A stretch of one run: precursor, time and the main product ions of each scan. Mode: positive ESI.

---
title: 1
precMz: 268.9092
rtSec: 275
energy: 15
x: [177.9836, 210.8805, 166.9352, 191.9300, 148.9195, 244.1792, 200.8843, 155.8584, 132.9055, 167.8655, 169.8847, 113.9653, 126.9230, 211.0884, 72.9362, 194.9108, 211.8754, 158.9210, 236.0381, 133.9103, 149.9627, 157.8923]
RelativeIntensity: [100, 82, 61, 44, 39, 34, 33, 30, 28, 28, 26, 23, 22, 22, 20, 19, 19, 19, 18, 17, 17, 17]

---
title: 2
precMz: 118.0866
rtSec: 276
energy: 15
x: [118.0862, 77.0386]
RelativeIntensity: [100, 38]

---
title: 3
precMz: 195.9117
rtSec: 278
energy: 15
x: [86.0388, 161.8505, 166.0462, 117.9476, 164.0708, 160.9773, 80.0595, 90.9480, 50.9384, 105.0272, 191.0832, 153.1714, 73.9359, 113.9658, 120.9507, 183.9894, 184.8627, 74.9182, 130.9006, 86.9535, 97.9526, 135.0445]
RelativeIntensity: [100, 83, 72, 66, 66, 62, 60, 60, 57, 51, 51, 49, 47, 47, 47, 45, 45, 40, 34, 32, 32, 32]

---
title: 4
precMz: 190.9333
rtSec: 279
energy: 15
x: [135.0430, 107.0491, 137.0917, 122.9685, 132.9030, 133.0850, 135.0792, 82.9102, 144.0748, 134.8925, 114.9587, 179.9304]
RelativeIntensity: [100, 63, 50, 47, 34, 31, 28, 27, 24, 23, 21, 21]

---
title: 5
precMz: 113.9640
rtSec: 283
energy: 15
x: [71.9263, 75.0408, 92.0579, 90.0216, 105.8786, 52.9868, 69.0250, 77.9731, 72.8797, 62.9381]
RelativeIntensity: [100, 95, 89, 70, 68, 54, 51, 43, 40, 38]

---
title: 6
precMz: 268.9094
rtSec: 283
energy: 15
x: [131.0857, 198.9273, 232.8427, 202.1511, 140.8601, 229.8903, 185.0860, 215.8429, 182.8716, 190.8626, 157.9969, 173.9288, 231.8366, 139.8664, 210.8817, 187.1248, 266.1081, 123.9940, 155.8612, 128.0646, 133.9108, 186.8888]
RelativeIntensity: [100, 86, 73, 70, 68, 64, 57, 55, 52, 52, 50, 50, 50, 45, 45, 43, 43, 41, 39, 34, 34, 34]

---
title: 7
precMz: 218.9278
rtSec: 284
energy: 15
x: [128.0655, 148.1154, 144.0791, 132.9004, 194.9052, 168.9292, 156.9704, 122.0221, 135.0119, 156.9162, 203.0934, 120.9526, 193.0859, 150.9161, 93.0703, 109.0082, 138.9643, 136.9296, 133.9102]
RelativeIntensity: [100, 68, 61, 60, 60, 55, 54, 45, 40, 40, 40, 37, 37, 35, 34, 34, 32, 30, 29]

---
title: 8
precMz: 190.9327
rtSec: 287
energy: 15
x: [132.9039, 107.0489, 125.9142, 135.1351, 136.0461, 132.9079, 133.0129, 175.1003, 130.9707, 107.1202, 135.0421]
RelativeIntensity: [100, 82, 53, 45, 32, 30, 27, 27, 27, 23, 22]

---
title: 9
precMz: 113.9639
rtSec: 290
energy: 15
x: [101.9270, 69.9358, 50.0563, 93.0620, 79.9814, 88.1168, 81.0301, 77.9020]
RelativeIntensity: [100, 75, 54, 47, 46, 39, 29, 25]

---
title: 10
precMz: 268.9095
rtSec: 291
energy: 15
x: [187.9005, 139.0071, 182.9785, 59.9425, 263.2160, 186.1031, 155.8584, 182.9366, 167.9257, 210.8828, 224.8289, 115.0575, 155.8793, 156.8878, 192.8700, 72.9377, 109.9698, 120.9549, 139.8600, 177.9152, 140.1062, 157.0695]
RelativeIntensity: [100, 93, 89, 86, 86, 82, 73, 73, 68, 61, 61, 59, 57, 57, 57, 55, 52, 50, 45, 45, 45, 41]

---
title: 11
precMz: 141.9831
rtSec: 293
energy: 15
x: [116.9673]
RelativeIntensity: [100]

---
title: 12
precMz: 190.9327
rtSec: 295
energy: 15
x: [105.0717, 149.9467, 105.9641, 132.9922, 132.9085, 115.9365]
RelativeIntensity: [100, 86, 71, 54, 51, 51]

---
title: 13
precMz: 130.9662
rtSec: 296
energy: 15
x: [51.5784, 100.9582, 115.9648, 117.0686, 124.7069]
RelativeIntensity: [100, 61, 58, 58, 44]

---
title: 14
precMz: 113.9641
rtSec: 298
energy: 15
x: [110.1153, 88.8678, 58.0495, 105.1120]
RelativeIntensity: [100, 97, 62, 56]

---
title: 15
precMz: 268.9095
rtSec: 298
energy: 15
x: [186.9488, 148.9186, 181.8593, 113.9644, 212.8715, 215.8013, 190.8448, 158.8908, 167.9194, 196.8636, 150.9104, 200.9444, 211.8839, 132.9019, 180.9144, 210.8695, 156.8889, 140.8190, 198.9321, 72.9372, 205.8786, 266.7907]
RelativeIntensity: [100, 93, 70, 59, 52, 49, 45, 41, 41, 41, 40, 38, 36, 30, 30, 30, 30, 28, 28, 26, 26, 25]

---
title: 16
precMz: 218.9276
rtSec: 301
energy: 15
x: [118.9228, 151.0369, 133.9132, 202.0738, 143.0762, 132.9035, 217.0908, 173.8877, 131.9152, 120.9526, 150.9155, 176.8993, 188.9400, 158.0710, 216.0796]
RelativeIntensity: [100, 71, 55, 53, 51, 49, 49, 47, 46, 43, 39, 33, 33, 32, 31]

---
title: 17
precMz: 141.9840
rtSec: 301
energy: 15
x: [96.9622, 99.9642]
RelativeIntensity: [100, 84]

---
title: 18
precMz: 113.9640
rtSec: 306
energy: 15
x: [62.9226, 105.8711, 107.9687, 90.0535, 98.9749]
RelativeIntensity: [100, 83, 66, 59, 52]

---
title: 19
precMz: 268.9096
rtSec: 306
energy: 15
x: [166.9357, 227.8836, 150.9155, 168.9212, 182.9364, 194.9090, 157.8868, 143.9321, 185.8688, 252.1758, 157.8972, 213.7707, 68.9613, 190.9334, 86.9911, 98.9609, 165.9402, 189.9671, 198.9273, 252.8484, 237.0163, 132.9030]
RelativeIntensity: [100, 76, 47, 42, 42, 41, 39, 37, 36, 35, 34, 33, 31, 31, 29, 29, 28, 27, 27, 27, 24, 23]

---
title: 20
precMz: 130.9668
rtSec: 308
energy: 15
x: [74.9382]
RelativeIntensity: [100]

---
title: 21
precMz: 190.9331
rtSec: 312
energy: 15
x: [135.0462, 130.9430, 132.9043, 116.0494, 90.0175, 153.0062, 91.0553, 136.0455, 120.9093, 151.9367, 178.0793]
RelativeIntensity: [100, 82, 80, 75, 54, 45, 43, 43, 42, 36, 36]

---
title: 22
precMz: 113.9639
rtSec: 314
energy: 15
x: [79.9972, 97.8873, 79.0521, 66.0924, 107.1380]
RelativeIntensity: [100, 83, 79, 67, 62]

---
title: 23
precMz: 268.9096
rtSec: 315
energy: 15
x: [210.8848, 199.1363, 208.8857, 149.9096, 198.9278, 226.9356, 130.9121, 133.9032, 156.0446, 226.9215, 242.2673, 228.8975, 152.9230, 186.0804, 264.8313, 208.9380, 201.0713, 230.8263, 216.1978, 222.1594, 171.8735, 209.8707]
RelativeIntensity: [100, 94, 80, 78, 75, 71, 69, 59, 57, 57, 55, 55, 53, 53, 53, 49, 47, 47, 45, 43, 39, 39]

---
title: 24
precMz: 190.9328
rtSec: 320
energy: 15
x: [132.9046, 150.9097, 141.8629, 143.8561, 138.9651, 127.0560, 132.8972, 136.0448, 135.0426, 107.0500]
RelativeIntensity: [100, 81, 57, 53, 51, 47, 43, 43, 36, 34]

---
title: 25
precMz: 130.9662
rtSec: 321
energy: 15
x: [126.9599, 74.9367, 115.9658]
RelativeIntensity: [100, 81, 52]

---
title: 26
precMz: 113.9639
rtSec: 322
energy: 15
x: [64.0623, 86.9380, 56.0058, 113.9658, 103.1393, 51.0003, 104.8868, 78.1066, 101.0138]
RelativeIntensity: [100, 89, 87, 66, 58, 55, 55, 50, 39]

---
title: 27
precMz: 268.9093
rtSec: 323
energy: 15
x: [170.1841, 171.0235, 264.8011, 150.9129, 167.8740, 126.9451, 210.8677, 254.2672, 255.8925, 148.9203, 94.9431, 198.8188, 182.9337, 186.8830, 212.8703, 170.8717, 212.8259, 134.9126, 157.8918, 153.1364, 172.9048, 159.8868]
RelativeIntensity: [100, 93, 93, 81, 71, 71, 62, 62, 62, 60, 57, 57, 53, 52, 52, 50, 47, 45, 45, 43, 43, 42]

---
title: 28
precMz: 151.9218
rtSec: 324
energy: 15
x: [72.9362, 111.9692, 118.5906]
RelativeIntensity: [100, 89, 78]

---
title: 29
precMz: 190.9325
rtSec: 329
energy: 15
x: [92.0902, 134.8990, 176.8934, 77.0399, 135.0447, 107.0471, 132.9044]
RelativeIntensity: [100, 70, 59, 56, 41, 37, 28]

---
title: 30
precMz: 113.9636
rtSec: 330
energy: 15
x: [84.9826, 72.8885, 82.0239, 91.0906, 58.8878, 91.8682, 77.0044, 87.0369, 77.9641, 90.9894]
RelativeIntensity: [100, 35, 29, 28, 27, 25, 20, 20, 19, 18]

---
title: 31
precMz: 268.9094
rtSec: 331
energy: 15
x: [148.9204, 187.1342, 145.9053, 113.9778, 180.9128, 132.9047, 266.1621, 194.0990, 209.8994, 180.9231, 176.8978, 198.9264, 139.8635, 171.8530, 99.1090, 151.9163, 157.8868, 72.9349, 193.8713, 136.0599, 263.9379, 132.9274]
RelativeIntensity: [100, 86, 81, 51, 51, 46, 41, 35, 35, 31, 29, 28, 27, 27, 26, 26, 26, 24, 24, 22, 22, 16]

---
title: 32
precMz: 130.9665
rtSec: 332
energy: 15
x: [72.9362]
RelativeIntensity: [100]

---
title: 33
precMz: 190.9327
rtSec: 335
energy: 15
x: [132.9037, 72.9391, 107.0489, 138.9670, 134.8947, 135.0449, 146.0954, 132.8986]
RelativeIntensity: [100, 57, 44, 40, 31, 29, 29, 28]

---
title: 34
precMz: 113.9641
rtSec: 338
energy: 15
x: [98.5636, 108.8468, 97.6156, 75.7225, 88.3605, 85.4505, 60.9269, 109.9859, 69.3990, 96.4143, 87.7825, 99.6341, 69.2505, 106.6898, 111.1838, 90.5369, 60.8400, 100.8395, 61.4547]
RelativeIntensity: [100, 69, 67, 59, 54, 52, 45, 42, 41, 41, 37, 37, 35, 35, 35, 34, 32, 32, 28]

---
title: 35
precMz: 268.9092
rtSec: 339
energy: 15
x: [125.8385, 148.9210, 132.9061, 211.8809, 139.8635, 192.8726, 224.9289, 197.0896, 226.9545, 254.0968, 155.8559, 240.1180, 120.9507, 209.8751, 121.9836, 183.0148, 192.9085, 139.8674, 123.8704, 149.9057, 150.9137, 171.8615]
RelativeIntensity: [100, 100, 85, 82, 80, 72, 72, 59, 48, 46, 43, 43, 41, 41, 39, 37, 37, 35, 33, 33, 33, 33]

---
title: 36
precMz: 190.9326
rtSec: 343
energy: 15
x: [132.9039, 107.0484, 119.0603, 133.0927, 104.9587, 134.9105, 135.0438]
RelativeIntensity: [100, 88, 36, 35, 34, 32, 30]

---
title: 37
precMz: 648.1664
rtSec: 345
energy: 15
x: [642.0089, 631.3005, 648.1682, 387.6916, 359.9578, 213.9950, 124.0690, 633.4719, 175.0755, 355.8112, 579.2857, 255.8967, 399.2332, 107.1329, 180.2158, 217.1921, 368.1285, 373.9167, 184.2308, 231.2222, 305.8638, 233.7575]
RelativeIntensity: [100, 93, 84, 76, 60, 50, 45, 45, 43, 40, 39, 38, 38, 37, 37, 37, 36, 36, 35, 33, 33, 32]

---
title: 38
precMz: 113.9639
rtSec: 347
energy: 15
x: [101.8698, 65.6098]
RelativeIntensity: [100, 79]

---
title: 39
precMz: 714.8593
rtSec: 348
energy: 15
x: [460.2568, 707.3497, 611.2856, 571.9395, 159.0905, 579.2732, 611.5471, 355.2193, 86.0966, 187.1075, 597.8282, 172.1134, 460.7718, 81.0466, 169.0599, 525.3478, 695.3325, 342.1329, 493.2746, 529.6771, 560.7468, 662.4266]
RelativeIntensity: [100, 98, 97, 86, 75, 66, 65, 55, 54, 52, 52, 51, 49, 45, 41, 41, 41, 40, 40, 40, 40, 39]

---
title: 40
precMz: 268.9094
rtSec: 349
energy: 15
x: [194.9084, 210.8804, 167.9185, 182.9363, 189.8619, 166.9319, 132.9018, 156.8970, 166.9222, 148.9223, 226.8780, 150.9149, 152.9649, 132.9056, 155.8603, 180.9160]
RelativeIntensity: [100, 84, 74, 63, 60, 56, 53, 49, 49, 44, 44, 37, 37, 35, 35, 33]

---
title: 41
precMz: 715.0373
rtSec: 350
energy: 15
x: [715.0369, 681.3419, 706.1871, 208.1093, 411.2349, 148.9284, 229.1043, 141.1033, 50.0100, 486.7350, 634.5705, 679.0534, 630.0716, 667.1131, 521.5652, 696.0331, 634.5891, 693.5060, 81.8997, 427.3792, 643.0905, 559.8776]
RelativeIntensity: [100, 23, 18, 16, 14, 14, 14, 13, 13, 13, 13, 13, 12, 12, 11, 11, 11, 10, 10, 10, 10, 10]

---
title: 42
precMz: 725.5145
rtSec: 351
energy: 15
x: [685.9956, 714.8797, 719.5660, 677.3508, 722.5140, 725.5232, 619.6290, 683.7742, 696.0670, 694.3360, 661.1165, 667.3368, 642.8210, 144.1599, 507.7778, 672.3578, 158.0642, 396.7214, 497.8311, 459.2911, 685.0665, 491.3950]
RelativeIntensity: [100, 71, 66, 63, 59, 53, 52, 49, 48, 47, 42, 41, 36, 32, 32, 32, 30, 30, 29, 26, 26, 25]

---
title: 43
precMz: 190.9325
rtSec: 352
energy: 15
x: [132.9041, 107.0467, 79.0557, 158.9729, 78.8952, 135.0447]
RelativeIntensity: [100, 48, 44, 28, 22, 22]

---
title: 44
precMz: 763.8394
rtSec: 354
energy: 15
x: [753.4012, 130.0693, 663.2888, 759.8491, 719.3406, 760.8425, 742.0822, 612.5063, 635.9513, 711.2010, 448.4247, 204.8015, 202.9099, 495.7119, 306.3246, 624.5656, 276.8604, 360.8263, 136.0788, 478.9207, 648.1235, 366.4249]
RelativeIntensity: [100, 79, 76, 70, 63, 62, 61, 52, 52, 50, 49, 47, 46, 46, 45, 44, 43, 43, 41, 40, 40, 39]

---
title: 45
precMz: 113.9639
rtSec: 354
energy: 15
x: [80.4043, 53.8380]
RelativeIntensity: [100, 94]

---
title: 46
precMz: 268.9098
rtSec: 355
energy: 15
x: [233.9780, 210.8824, 253.1887, 144.0923, 132.9061, 204.1014, 180.9233, 257.8381, 175.0141, 160.8827, 198.9267, 228.8860, 180.9176, 173.9164, 205.8912, 212.8738, 88.0252, 158.1507, 182.9337, 150.9135, 141.1197, 213.0699]
RelativeIntensity: [100, 48, 34, 31, 21, 21, 15, 15, 14, 11, 11, 11, 11, 11, 11, 11, 10, 10, 10, 9, 9, 8]

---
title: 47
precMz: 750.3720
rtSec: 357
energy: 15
x: [70.0674, 623.9150, 687.9951, 159.0892, 669.8548, 502.6994, 688.3365, 459.2719, 736.2563, 483.2605, 729.8221, 656.3068, 377.1948, 464.5334, 699.3229, 86.0972, 416.1570, 474.2417, 638.3053, 746.3750, 581.3521, 121.0783]
RelativeIntensity: [100, 78, 61, 56, 55, 47, 47, 46, 46, 45, 45, 44, 43, 43, 42, 41, 40, 39, 39, 39, 36, 35]

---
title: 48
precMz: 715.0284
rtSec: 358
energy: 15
x: [715.0241, 653.8380, 682.0084, 663.0745, 670.0157, 705.5323, 279.0366, 696.3299, 638.8079, 681.8453, 579.4080, 684.8662, 685.3344, 544.2669, 296.2728, 365.9766, 635.0845, 252.1827, 157.1895, 630.3073, 110.0720, 204.0266]
RelativeIntensity: [100, 82, 61, 60, 42, 41, 39, 38, 37, 35, 34, 34, 31, 31, 30, 29, 28, 28, 27, 27, 27, 27]

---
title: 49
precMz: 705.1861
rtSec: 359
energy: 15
x: [702.0252, 688.8434, 503.5882, 171.1116, 705.1901, 159.0964, 496.9085, 701.3506, 136.0737, 264.0019, 165.1388, 516.2777, 645.8768, 465.1022, 120.0793, 325.9716, 84.0824, 159.0887, 220.1203, 547.6013, 655.6666, 478.2386]
RelativeIntensity: [100, 92, 89, 83, 82, 81, 61, 61, 59, 58, 52, 51, 46, 44, 43, 43, 39, 38, 38, 38, 38, 37]

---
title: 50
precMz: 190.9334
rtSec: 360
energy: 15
x: [107.0468, 110.0093, 55.9339, 86.0703, 114.9292, 135.0422]
RelativeIntensity: [100, 70, 56, 56, 56, 56]

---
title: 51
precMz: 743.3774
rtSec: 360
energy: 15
x: [743.3781, 623.0366, 626.7713, 213.0893, 537.5120, 713.8703, 606.9998, 152.1055, 285.1299, 322.1885, 323.1348, 478.0561, 647.3293, 494.9131, 514.7025, 740.6777, 547.7808, 551.8038, 556.2183, 633.7208, 554.6615, 453.8557]
RelativeIntensity: [100, 76, 62, 54, 53, 49, 48, 44, 41, 39, 39, 38, 38, 36, 35, 35, 34, 34, 33, 33, 32, 31]

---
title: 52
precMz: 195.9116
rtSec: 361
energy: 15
x: [106.9551, 88.9524, 138.9630, 113.9638, 113.9590, 167.0704, 192.8677, 135.9482, 130.0655, 138.9675]
RelativeIntensity: [100, 81, 79, 78, 75, 73, 65, 62, 54, 33]

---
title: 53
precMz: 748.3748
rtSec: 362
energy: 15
x: [746.2469, 722.7534, 634.6238, 746.3763, 743.2817, 743.8813, 746.2676, 715.3745, 725.3569, 705.5480, 742.2920, 574.4927, 648.3422, 731.7944, 450.0596, 214.1540, 725.1171, 696.6954, 136.0770, 691.7238, 744.1189, 728.6070]
RelativeIntensity: [100, 88, 76, 76, 68, 58, 56, 55, 53, 50, 50, 48, 46, 45, 41, 40, 40, 39, 37, 37, 36, 35]

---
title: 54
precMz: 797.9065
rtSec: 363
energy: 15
x: [797.8994, 788.2042, 785.3841, 780.8110, 754.9570, 564.0861, 742.9694, 780.6271, 688.3530, 661.8492, 796.1365, 86.0945, 790.0363, 124.1110, 248.1413, 752.4008, 764.2217, 316.1776, 723.4420, 758.2538, 212.0693, 726.3276]
RelativeIntensity: [100, 54, 45, 41, 35, 30, 30, 28, 27, 27, 27, 25, 25, 23, 22, 21, 21, 20, 20, 20, 19, 19]

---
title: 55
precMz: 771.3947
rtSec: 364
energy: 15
x: [761.3687, 642.9423, 685.9894, 720.7804, 552.7495, 690.3555, 426.7783, 651.6138, 635.0870, 763.3861, 70.0637, 688.3436, 740.1398, 207.1517, 170.0417, 631.5559, 434.1935, 707.3430, 86.0965, 624.1494, 620.2104, 218.9868]
RelativeIntensity: [100, 76, 63, 50, 48, 46, 45, 44, 42, 38, 34, 32, 31, 31, 27, 27, 26, 26, 25, 24, 24, 23]

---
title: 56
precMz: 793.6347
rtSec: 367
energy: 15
x: [793.6361, 792.0765, 791.8502, 790.3064, 763.3911, 791.9749, 594.4852, 790.4115, 690.5304, 692.8874, 690.5466, 110.0724, 690.7042, 790.3417, 787.5186, 790.3791, 765.4709, 792.0896, 787.7245, 759.4188, 786.3574, 775.9412]
RelativeIntensity: [100, 92, 66, 52, 48, 30, 28, 27, 26, 26, 25, 25, 23, 22, 22, 22, 21, 21, 21, 21, 21, 21]

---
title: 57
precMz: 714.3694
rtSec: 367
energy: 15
x: [690.6961, 110.0738, 593.0696, 681.6837, 690.3729, 705.7623, 580.7028, 471.9407, 686.9772, 557.8149, 698.7138, 690.8671, 692.8940, 501.4622, 87.0583, 195.1141, 490.2567, 707.0350, 518.4494, 691.2061, 569.2189, 708.1950]
RelativeIntensity: [100, 86, 85, 68, 66, 65, 61, 58, 58, 56, 56, 54, 54, 54, 53, 53, 50, 49, 48, 46, 45, 45]

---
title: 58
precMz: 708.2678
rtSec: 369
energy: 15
x: [579.9401, 183.0779, 700.2290, 245.1400, 684.0464, 703.8585, 166.2137, 236.1125, 313.1921, 593.0689, 484.7732, 554.6303, 706.7202, 628.3102, 129.1067, 219.1274, 484.7908, 512.2774, 86.0965, 664.1090, 683.8848, 650.4268]
RelativeIntensity: [100, 72, 68, 60, 58, 57, 56, 54, 54, 52, 48, 48, 46, 43, 42, 41, 40, 39, 38, 38, 38, 35]

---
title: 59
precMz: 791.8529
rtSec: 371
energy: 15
x: [790.0571, 734.3970, 790.1962, 774.3795, 777.4291, 769.9574, 770.1646, 789.0377, 758.5256, 765.7038, 789.1762, 791.8478, 129.1027, 723.6885, 694.0514, 783.3886, 786.0695, 790.2981, 296.1497, 692.7162, 739.8506, 120.0839]
RelativeIntensity: [100, 96, 86, 86, 83, 80, 75, 73, 72, 72, 68, 64, 63, 62, 60, 58, 57, 54, 49, 49, 46, 46]

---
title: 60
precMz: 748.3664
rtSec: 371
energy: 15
x: [86.0957, 120.0807, 711.6700, 84.0816, 110.0699, 746.2397, 84.0437, 735.6773, 742.9332, 694.9185, 727.5316, 129.1011, 714.7341, 136.0768, 677.8179, 744.7571, 699.8484, 168.0638, 699.3491, 555.2462, 213.0874, 412.0931]
RelativeIntensity: [100, 98, 89, 60, 60, 54, 53, 53, 47, 46, 45, 44, 43, 42, 41, 41, 40, 40, 38, 38, 37, 36]

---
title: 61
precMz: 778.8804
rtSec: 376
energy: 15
x: [120.0802, 136.0756, 776.9940, 129.1036, 110.0703, 758.9542, 84.0445, 769.0485, 615.3138, 666.5588, 666.9335, 745.3567, 84.0806, 751.0331, 743.2317, 674.8865, 657.8309, 735.3818, 752.1898, 753.5510, 752.7517, 195.0885]
RelativeIntensity: [100, 95, 85, 71, 60, 54, 53, 47, 47, 44, 43, 40, 39, 39, 38, 38, 36, 35, 35, 34, 33, 33]

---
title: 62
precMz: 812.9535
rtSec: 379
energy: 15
x: [51.9611, 57.0168, 263.2907, 78.0619, 94.9409, 72.8962, 90.9633, 118.8960, 110.0714, 807.6829, 60.9801, 120.0815, 86.0971, 129.0866, 180.9277, 136.9886, 63.0943, 276.2770, 57.0086, 129.1022, 802.4551, 57.0597]
RelativeIntensity: [100, 85, 74, 66, 58, 55, 52, 51, 51, 49, 49, 46, 45, 43, 39, 38, 38, 38, 38, 36, 34, 34]

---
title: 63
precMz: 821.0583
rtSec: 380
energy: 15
x: [86.0977, 747.4583, 811.7609, 723.6641, 790.1843, 744.5399, 724.5726, 805.5830, 719.9238, 806.5740, 744.3782, 741.5469, 795.6024, 810.3985, 791.8008, 803.3204, 745.0409, 582.3419, 525.2700, 722.6448, 720.4577, 129.1024]
RelativeIntensity: [100, 90, 87, 84, 81, 79, 77, 77, 75, 70, 70, 64, 63, 59, 58, 58, 56, 53, 50, 50, 48, 47]

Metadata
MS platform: Waters SYNAPT G2-S
